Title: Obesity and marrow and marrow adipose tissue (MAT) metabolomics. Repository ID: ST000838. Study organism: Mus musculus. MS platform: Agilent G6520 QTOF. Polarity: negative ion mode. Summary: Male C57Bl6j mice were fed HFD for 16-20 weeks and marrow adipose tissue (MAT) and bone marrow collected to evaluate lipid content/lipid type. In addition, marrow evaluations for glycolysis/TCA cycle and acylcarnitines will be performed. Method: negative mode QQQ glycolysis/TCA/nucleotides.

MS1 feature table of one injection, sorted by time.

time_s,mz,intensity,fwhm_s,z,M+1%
587,210.9,6.9e2,28,-,-
590,470.3,3.3e2,6,-,-
592,241.2,3.9e2,8,-,-
594,94.9,4.5e2,10,-,-
595,585.3,2.9e2,8,-,-
596,141.0,8.4e2,19,-,-
604,282.3,5.8e2,15,-,-
604,171.1,4.1e2,18,-,-
607,130.1,6.1e2,44,-,-
607,461.3,3.3e2,12,-,-
608,980.0,5.4e2,27,-,-
608,94.9,5.3e2,43,-,-
608,470.3,3.8e2,14,-,-
609,210.9,7.0e2,10,-,-
609,150.9,5.2e2,23,-,-
610,327.0,7.4e2,9,-,-
613,403.0,4.2e2,7,-,-
614,152.9,5.7e2,91,-,-
614,272.9,2.8e2,9,-,-
617,92.9,8.1e2,28,-,-
617,269.2,5.0e2,24,-,-
617,489.3,3.3e2,17,-,-
619,253.2,8.8e2,15,-,-
619,117.0,3.8e2,15,-,-
619,366.9,3.7e2,15,-,-
622,194.9,4.5e2,23,-,-
623,150.9,3.9e2,12,-,-
625,154.9,4.2e2,24,-,-
626,241.2,4.8e2,38,-,-
629,112.1,4.7e2,52,-,-
630,327.0,5.6e2,28,-,-
635,194.9,4.1e2,15,-,-
637,164.8,4.0e2,7,-,-
638,253.2,4.5e2,7,-,-
639,251.0,2.8e2,5,-,-
640,117.0,3.7e2,19,-,-
640,316.1,3.7e2,8,-,-
641,327.0,8.4e2,12,-,-
641,503.3,2.8e2,6,-,-
643,366.9,4.1e2,21,-,-
644,195.0,5.3e2,26,-,-
644,341.0,4.7e2,6,-,-
645,470.3,3.4e2,17,-,-
646,129.0,4.2e2,9,-,-
647,277.1,4.8e2,18,-,-
648,253.1,5.1e2,31,-,-
651,261.1,3.6e2,24,-,-
652,312.9,3.9e2,13,-,-
652,154.9,3.9e2,24,-,-
652,130.1,3.4e2,16,-,-
654,331.0,3.3e2,14,-,-
656,327.0,7.9e2,11,-,-
658,94.9,3.5e2,7,-,-
659,389.1,3.3e2,9,-,-
661,134.9,6.5e2,25,-,-
663,403.0,6.2e2,22,-,-
663,290.0,3.5e2,7,-,-
666,513.3,3.0e2,10,-,-
667,59.0,3.2e2,5,-,-
668,327.0,9.5e2,16,-,-
670,316.1,5.2e2,92,-,-
670,329.1,4.8e2,12,-,-
671,331.0,5.0e2,25,-,-
671,370.9,3.2e2,11,-,-
673,136.9,5.4e2,30,-,-
676,331.1,4.1e2,7,-,-
676,130.1,3.5e2,6,-,-
677,621.3,3.1e2,18,-,-
679,341.0,6.2e2,74,-,-
680,266.8,5.4e2,35,-,-
680,152.9,5.1e2,30,-,-
680,463.3,4.1e2,13,-,-
681,210.9,9.8e2,14,-,-
681,248.0,7.0e2,36,-,-
681,388.1,4.8e2,82,-,-
682,154.9,6.2e2,28,-,-
682,288.1,6.1e2,32,-,-
683,329.1,5.3e2,36,-,-
683,251.0,4.7e2,42,-,-
683,270.9,4.6e2,21,-,-
683,261.1,4.4e2,45,-,-
683,367.1,4.3e2,32,-,-
683,194.9,3.5e2,14,-,-
684,331.1,5.3e2,19,-,-
684,277.1,3.7e2,10,-,-
684,389.1,3.5e2,18,-,-
685,317.1,5.9e2,10,-,-
685,250.0,4.7e2,30,-,-
685,502.3,3.9e2,21,-,-
685,269.2,3.6e2,22,-,-
685,94.9,3.5e2,4,-,-
685,311.9,3.4e2,10,-,-
686,258.9,8.1e2,54,-,-
687,444.2,5.5e2,24,1,47
687,348.9,5.0e2,71,-,-
687,199.0,3.8e2,14,-,-
687,365.9,2.6e2,10,-,-
688,318.1,3.3e2,6,-,-
689,195.8,7.6e2,21,-,-
689,268.9,7.3e2,56,-,-
689,312.9,6.0e2,138,-,-
689,663.3,2.7e2,23,-,-
690,372.1,3.8e2,7,-,-
690,462.3,3.6e2,8,-,-
690,473.3,2.9e2,5,-,-
691,276.1,6.5e2,89,-,-
691,304.1,4.6e2,51,-,-
691,282.3,4.2e2,35,-,-
691,585.3,4.2e2,52,-,-
691,396.9,3.5e2,15,-,-
691,390.1,2.6e2,8,-,-
692,119.0,5.0e2,43,-,-
692,471.3,3.7e2,19,-,-
693,249.1,6.3e2,32,-,-
693,347.1,4.7e2,74,-,-
693,150.9,4.3e2,11,-,-
693,530.3,2.9e2,13,-,-
693,474.2,2.9e2,27,-,-
694,253.0,3.7e2,21,-,-
699,199.8,5.5e2,90,-,-
699,199.0,4.2e2,11,-,-
701,462.3,2.8e2,10,-,-
702,164.8,8.8e2,39,-,-
702,531.3,4.1e2,14,-,-
702,635.4,3.2e2,29,-,-
704,251.0,5.1e2,22,-,-
705,444.2,5.3e2,34,-,-
705,389.1,3.6e2,10,-,-
705,317.1,3.5e2,33,-,-
707,472.2,5.7e2,124,-,-
707,663.3,3.5e2,8,-,-
711,621.3,3.3e2,14,-,-
711,257.9,2.9e2,20,-,-
712,92.9,5.1e2,17,-,-
712,253.1,4.3e2,23,-,-
713,154.9,5.5e2,11,-,-
713,152.9,3.2e2,8,-,-
714,530.3,3.3e2,13,-,-
714,502.3,3.2e2,27,-,-
714,473.3,3.1e2,8,-,-
718,331.0,5.6e2,11,-,-
718,311.9,4.3e2,14,-,-
719,304.1,4.1e2,10,-,-
720,472.0,5.1e2,84,-,-
720,329.1,4.4e2,21,-,-
720,331.1,4.3e2,11,-,-
720,136.9,3.6e2,11,-,-
721,336.9,6.6e2,75,-,-
721,517.3,4.5e2,49,-,-
722,268.9,7.4e2,9,-,-
722,463.3,4.0e2,48,-,-
722,531.3,3.2e2,8,-,-
723,289.9,4.6e2,66,-,-
723,527.3,3.7e2,19,-,-
725,488.3,5.1e2,78,-,-
725,663.3,3.9e2,12,-,-
726,339.0,9.1e2,17,-,-
728,474.2,3.0e2,7,-,-
729,486.3,5.5e2,151,-,-
733,331.1,3.3e2,19,-,-
735,253.2,4.3e2,28,-,-
736,251.0,4.2e2,12,-,-
736,277.1,3.3e2,14,-,-
738,194.9,4.2e2,15,-,-
738,531.3,3.1e2,5,-,-
739,529.3,5.8e2,169,-,-
740,268.9,5.1e2,10,-,-
741,513.3,4.9e2,74,-,-
741,294.9,2.7e2,8,-,-
742,282.3,4.6e2,72,-,-
742,462.3,3.4e2,9,-,-
742,331.1,3.3e2,16,-,-
742,444.2,3.0e2,6,-,-
743,249.1,4.7e2,15,-,-
743,403.0,4.4e2,41,-,-
744,112.1,5.2e2,50,-,-
744,348.9,3.9e2,16,-,-
745,253.2,4.7e2,7,-,-
746,388.1,3.3e2,9,-,-
747,311.9,3.5e2,11,-,-
747,663.3,3.3e2,7,-,-
749,209.9,4.0e2,34,-,-
753,130.1,4.5e2,26,-,-
753,227.2,4.4e2,48,-,-
753,317.1,3.7e2,4,-,-
754,253.2,6.5e2,7,-,-
758,59.0,4.4e2,7,-,-
758,288.1,4.3e2,9,-,-
759,253.2,7.2e2,11,-,-
760,268.9,6.4e2,15,-,-
762,980.0,4.1e2,77,-,-
763,317.1,4.0e2,16,-,-
763,347.1,3.6e2,39,-,-
764,311.9,3.2e2,16,-,-
765,663.3,3.3e2,29,-,-
766,463.3,3.9e2,27,-,-
766,502.3,3.7e2,12,-,-
767,251.0,4.4e2,12,-,-
768,268.9,7.6e2,8,-,-
768,241.2,4.5e2,28,-,-
